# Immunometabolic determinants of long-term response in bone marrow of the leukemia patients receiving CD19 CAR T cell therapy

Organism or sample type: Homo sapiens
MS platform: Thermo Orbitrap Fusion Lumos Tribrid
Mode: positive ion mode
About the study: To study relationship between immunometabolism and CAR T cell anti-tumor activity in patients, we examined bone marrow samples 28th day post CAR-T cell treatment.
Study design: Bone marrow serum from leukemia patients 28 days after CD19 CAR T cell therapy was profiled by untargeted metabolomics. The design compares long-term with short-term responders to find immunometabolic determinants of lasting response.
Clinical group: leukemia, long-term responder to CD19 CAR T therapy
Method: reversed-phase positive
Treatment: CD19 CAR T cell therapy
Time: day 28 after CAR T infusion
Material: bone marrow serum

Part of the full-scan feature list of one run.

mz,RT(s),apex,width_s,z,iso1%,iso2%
514.301,717,6.1e5,7,-,-,-
934.639,717,3.5e6,3,1,57,15
670.440,717,1.6e6,5,1,54,-
625.382,717,1.4e6,4,1,65,-
779.545,717,9.6e5,16,-,-,-
832.241,717,7.8e5,11,-,-,-
428.264,717,7.1e5,29,-,-,-
306.191,717,6.3e5,11,-,-,-
141.983,718,4.4e6,15,-,-,-
363.221,718,6.2e5,17,-,-,-
536.165,719,1.3e6,5,1,48,-
103.955,719,6.7e5,67,-,-,-
540.499,719,6.5e5,7,-,-,-
748.524,719,9.4e5,8,-,-,-
741.524,719,8.4e5,15,-,-,-
580.501,719,6.3e5,18,-,-,-
476.327,720,1.3e6,4,-,-,-
459.302,721,3.8e6,3,1,24,-
537.192,721,1.4e6,7,1,34,-
762.534,721,6.8e5,3,-,-,-
597.449,722,1.1e6,3,-,-,-
347.226,722,7.1e5,69,-,-,-
203.220,722,6.0e5,52,-,-,-
534.370,723,1.9e6,3,1,27,-
489.313,723,1.9e6,3,-,-,-
391.252,723,7.5e5,29,-,-,-
802.564,723,6.8e5,6,-,-,-
178.288,723,1.6e6,3,-,-,-
750.535,724,8.8e5,13,-,-,-
317.269,724,7.4e5,12,-,-,-
281.247,725,2.3e6,12,-,-,-
299.258,725,2.0e6,11,1,23,-
178.290,725,1.6e6,2,-,-,-
654.428,726,6.7e5,12,1,57,-
684.203,727,1.2e6,9,1,54,48
641.473,727,8.5e5,12,-,-,-
568.427,727,6.9e5,4,-,-,-
597.509,727,1.2e6,22,-,-,-
614.535,728,3.0e6,7,1,49,-
642.567,728,2.1e6,11,1,47,-
178.290,728,2.0e6,3,-,-,-
510.488,730,1.4e6,4,1,34,-
465.430,731,7.3e5,4,-,-,-
924.269,732,3.1e6,8,-,-,-
721.507,732,1.1e6,7,-,-,-
927.609,732,6.9e5,8,-,-,-
592.494,732,6.3e5,3,-,-,-
706.496,732,3.1e6,8,1,39,-
551.328,732,2.5e6,7,-,-,-
575.467,732,1.5e6,4,1,31,-
495.265,732,1.5e6,7,1,36,-
927.268,732,1.4e6,8,1,73,-
597.449,732,1.2e6,3,1,48,-
263.237,732,1.0e6,11,-,-,-
128.107,732,9.0e5,51,-,-,-
736.543,733,3.5e6,9,1,57,18
1370.955,733,1.7e6,6,1,92,39
1342.924,733,1.3e6,6,1,93,52
926.605,733,1.2e6,10,-,-,-
952.300,733,9.1e5,8,1,90,-
879.282,734,1.4e6,5,1,84,46
552.332,734,9.7e5,7,-,-,-
851.251,735,5.0e6,6,1,81,38
925.270,735,2.8e6,8,1,71,-
878.281,735,1.4e6,6,-,-,-
722.508,735,7.2e5,4,-,-,-
730.245,735,4.2e6,3,1,62,48
178.289,735,2.2e6,3,-,-,-
355.070,735,1.6e6,4,-,-,-
429.089,735,1.3e6,3,-,-,-
445.120,735,1.2e6,4,-,-,-
371.101,735,1.1e6,3,-,-,-
707.169,735,8.0e5,2,-,-,-
248.059,735,7.6e5,2,-,-,-
703.508,736,1.4e6,4,2,96,-
769.546,736,6.4e5,6,2,92,-
747.533,736,1.0e6,3,2,58,-
725.522,736,8.6e5,5,2,94,-
791.558,736,6.5e5,8,-,-,-
637.468,737,2.2e6,4,2,52,-
659.482,737,1.8e6,4,2,61,-
681.996,737,1.2e6,4,-,-,-
615.456,737,1.8e6,4,2,68,-
832.848,737,8.2e5,13,-,-,-
430.380,738,2.4e6,6,1,28,-
593.442,738,2.0e6,4,2,56,-
579.498,739,1.6e6,15,-,-,-
571.429,739,1.5e6,4,2,82,-
429.373,739,1.3e6,6,-,-,-
589.444,739,7.5e5,4,-,-,-
549.416,739,1.7e6,4,2,56,-
527.403,740,1.2e6,4,2,79,-
505.390,740,9.8e5,4,2,50,-
428.264,742,6.2e5,44,-,-,-
178.290,742,1.8e6,2,-,-,-
586.438,743,8.1e5,6,-,-,-
312.326,743,6.1e5,3,-,-,-
321.315,744,9.1e5,3,-,-,-
166.097,744,6.5e5,42,-,-,-
630.191,745,6.2e5,2,-,-,-
111.092,748,1.3e6,4,-,-,-
217.105,751,1.2e6,63,-,-,-
582.593,752,1.2e6,7,-,-,-
282.279,752,6.5e5,13,-,-,-
559.517,753,1.3e6,10,1,50,-
1323.393,753,7.0e5,16,-,-,-
706.498,755,6.2e5,10,-,-,-
178.287,756,2.0e6,3,-,-,-
110.071,757,1.6e6,3,-,-,-
126.103,757,1.1e6,3,-,-,-
111.092,757,9.2e5,3,-,-,-
112.087,757,8.9e5,3,-,-,-
778.229,757,8.0e5,5,-,-,-
599.465,757,1.1e6,11,-,-,-
1224.341,757,8.5e5,17,-,-,-
805.820,757,7.1e5,29,-,-,-
600.468,758,7.2e5,20,-,-,-
163.112,758,6.3e5,27,-,-,-
178.287,759,2.3e6,5,-,-,-
390.212,761,9.2e5,23,-,-,-
434.238,761,8.8e5,12,-,-,-
370.355,761,2.7e6,11,-,-,-
1297.361,761,1.8e6,24,-,-,-
304.176,761,1.1e6,27,-,-,-
804.817,761,9.8e5,24,-,-,-
195.138,761,8.3e5,18,-,-,-
484.255,761,8.2e5,19,-,-,-
266.166,761,8.0e5,51,-,-,-
357.190,761,6.5e5,18,-,-,-
402.212,761,6.2e5,23,-,-,-
981.278,761,6.0e5,32,-,-,-
274.165,762,1.4e6,29,-,-,-
339.141,762,1.0e6,23,-,-,-
111.080,762,9.7e5,28,-,-,-
383.168,762,9.7e5,14,-,-,-
453.210,762,8.9e5,12,-,-,-
575.465,762,8.8e5,5,-,-,-
862.857,762,8.2e5,18,-,-,-
504.280,762,8.0e5,20,-,-,-
800.343,762,7.7e5,5,-,-,-
579.498,762,7.2e5,8,-,-,-
200.128,762,6.9e5,23,-,-,-
313.164,762,6.4e5,25,-,-,-
809.773,762,6.3e5,6,-,-,-
336.202,762,6.1e5,29,-,-,-
178.290,762,2.0e6,6,-,-,-
1294.362,762,1.6e6,27,-,-,-
1146.325,762,1.3e6,15,1,105,106
1220.344,762,9.9e5,21,1,110,-
267.159,762,9.1e5,21,-,-,-
647.523,762,7.7e5,7,-,-,-
425.179,762,7.6e5,15,-,-,-
351.142,762,6.0e5,30,-,-,-
1295.363,763,2.3e6,24,1,95,-
1298.360,763,1.1e6,28,1,64,39
705.583,763,8.0e5,9,-,-,-
413.216,763,7.6e5,24,-,-,-
147.080,763,6.5e5,41,-,-,-
846.864,763,6.4e5,36,1,76,-
783.757,763,6.2e5,11,-,-,-
601.480,764,2.0e6,7,-,-,-
397.183,764,1.6e6,22,-,-,-
392.228,764,1.4e6,21,-,-,-
617.475,764,1.1e6,8,-,-,-
441.210,764,9.3e5,19,-,-,-
642.566,764,9.0e5,10,-,-,-
561.487,764,8.8e5,11,-,-,-
311.110,764,8.0e5,10,-,-,-
299.258,764,7.8e5,4,-,-,-
511.251,764,7.7e5,18,-,-,-
234.149,764,7.5e5,51,-,-,-
376.197,764,7.5e5,20,-,-,-
281.137,764,7.4e5,28,-,-,-
546.327,764,7.4e5,25,-,-,-
439.194,764,7.2e5,17,-,-,-
420.223,764,7.1e5,19,-,-,-
125.060,764,6.7e5,21,-,-,-
911.256,764,6.7e5,33,-,-,-
381.152,764,6.6e5,25,-,-,-
483.220,764,6.3e5,15,-,-,-
1325.392,764,6.3e5,15,-,-,-
550.322,764,6.1e5,16,-,-,-
603.496,765,8.9e5,12,-,-,-
409.184,765,8.1e5,18,-,-,-
334.186,765,1.5e6,23,-,-,-
602.484,765,1.3e6,3,-,-,-
179.107,765,1.3e6,25,-,-,-
294.134,765,1.1e6,27,-,-,-
183.102,765,1.0e6,25,-,-,-
455.225,765,9.0e5,21,-,-,-
379.173,765,8.4e5,21,-,-,-
446.239,765,8.2e5,16,-,-,-
365.157,765,7.1e5,26,-,-,-
319.195,765,6.7e5,49,-,-,-
151.112,765,6.5e5,37,-,-,-
367.136,765,6.4e5,11,-,-,-
297.170,765,6.1e5,18,-,-,-
353.157,766,1.9e6,26,-,-,-
290.160,766,1.7e6,24,-,-,-
445.178,766,1.2e6,19,-,-,-
